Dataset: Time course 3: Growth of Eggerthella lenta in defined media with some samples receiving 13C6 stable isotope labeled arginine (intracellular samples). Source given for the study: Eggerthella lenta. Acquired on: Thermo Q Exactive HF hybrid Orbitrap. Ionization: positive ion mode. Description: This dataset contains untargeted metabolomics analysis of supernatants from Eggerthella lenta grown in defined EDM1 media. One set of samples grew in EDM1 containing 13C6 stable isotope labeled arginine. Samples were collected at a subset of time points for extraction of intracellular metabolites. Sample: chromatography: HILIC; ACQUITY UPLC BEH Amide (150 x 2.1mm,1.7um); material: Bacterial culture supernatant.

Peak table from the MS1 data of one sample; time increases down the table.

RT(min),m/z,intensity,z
8.40,77.0389,6.8e5,1
8.40,198.1768,2.3e5,-
8.40,180.1598,1.2e5,-
8.40,233.1238,7.7e4,-
8.41,349.0139,3.4e5,-
8.41,259.1483,1.5e5,-
8.41,60.0558,6.8e4,-
8.41,370.9960,5.2e4,-
8.42,197.1680,8.5e4,-
8.44,244.1403,1.0e5,-
8.44,64.0160,6.4e4,-
8.44,266.1870,4.4e4,-
8.45,77.0389,6.7e5,1
8.45,141.9588,5.0e5,-
8.45,60.0446,4.2e5,-
8.45,136.0620,1.8e5,-
8.45,159.9695,1.0e5,-
8.45,139.9881,7.4e4,-
8.45,196.1868,7.2e4,-
8.45,196.2203,6.5e4,-
8.45,198.1961,6.4e4,-
8.45,106.0498,4.8e4,-
8.45,116.0758,4.7e4,-
8.45,162.9073,4.5e4,-
8.45,303.8844,4.4e4,-
8.45,214.3122,4.3e4,-
8.46,184.9856,1.8e5,-
8.46,494.8126,1.6e5,-
8.46,202.1227,1.5e5,-
8.46,227.2198,4.5e4,-
8.47,87.0918,5.9e5,-
8.47,90.0551,5.2e5,-
8.47,214.0705,3.3e5,-
8.47,107.0704,1.0e5,-
8.47,197.1683,7.1e4,-
8.47,196.1523,6.4e4,-
8.47,167.1544,5.8e4,-
8.47,218.1535,5.1e4,-
8.48,186.9813,9.0e4,-
8.48,119.0857,7.6e4,-
8.48,210.0176,6.0e4,-
8.48,114.1279,4.7e4,-
8.48,209.0923,4.3e4,-
8.49,77.0389,7.5e5,-
8.49,149.0270,8.2e4,-
8.49,156.1499,4.6e4,-
8.50,214.0671,2.8e5,-
8.50,198.1770,2.4e5,-
8.50,188.0351,1.5e5,-
8.50,231.1030,7.7e4,-
8.51,214.0353,2.2e5,-
8.52,219.1223,7.4e5,-
8.52,175.1193,4.3e5,-
8.52,147.0693,1.8e5,-
8.52,157.1086,1.2e5,-
8.52,201.0981,1.2e5,-
8.52,129.1389,5.7e4,-
8.52,139.9634,4.8e4,-
8.54,87.0918,5.2e5,-
8.54,191.0409,2.8e5,-
8.54,196.1593,2.0e5,-
8.54,147.0822,1.7e5,-
8.54,192.1383,1.6e5,-
8.54,194.1182,1.6e5,-
8.54,242.0230,1.4e5,-
8.54,347.0655,1.3e5,-
8.54,315.1279,1.2e5,-
8.54,74.0978,8.8e4,-
8.54,337.1101,8.6e4,-
8.54,245.9939,7.7e4,-
8.54,118.0886,7.6e4,-
8.54,214.0570,7.2e4,-
8.54,74.0985,6.6e4,-
8.54,268.9836,6.1e4,-
8.54,134.1177,5.2e4,-
8.55,159.1212,6.6e4,-
8.56,234.1154,5.1e4,-
8.56,195.1230,4.8e4,-
8.57,185.0327,6.2e5,-
8.57,151.0480,1.5e5,-
8.57,186.1130,9.7e4,-
8.57,219.0482,5.3e4,-
8.57,214.1295,5.1e4,-
8.57,110.0602,4.5e4,-
8.58,77.0390,6.8e5,-
8.58,101.0711,3.6e5,-
8.58,196.1616,2.5e5,-
8.58,148.0740,2.0e5,-
8.58,196.1806,1.8e5,-
8.58,152.0320,1.1e5,-
8.58,152.0476,7.1e4,-
8.58,540.3312,4.8e4,-
8.58,140.1072,4.6e4,-
8.58,140.9619,4.6e4,-
8.59,258.1106,5.6e5,-
8.59,203.1142,5.2e5,-
8.59,346.0098,1.8e5,-
8.59,263.1240,1.8e5,-
8.59,370.0549,1.6e5,-
8.59,340.0460,1.5e5,-
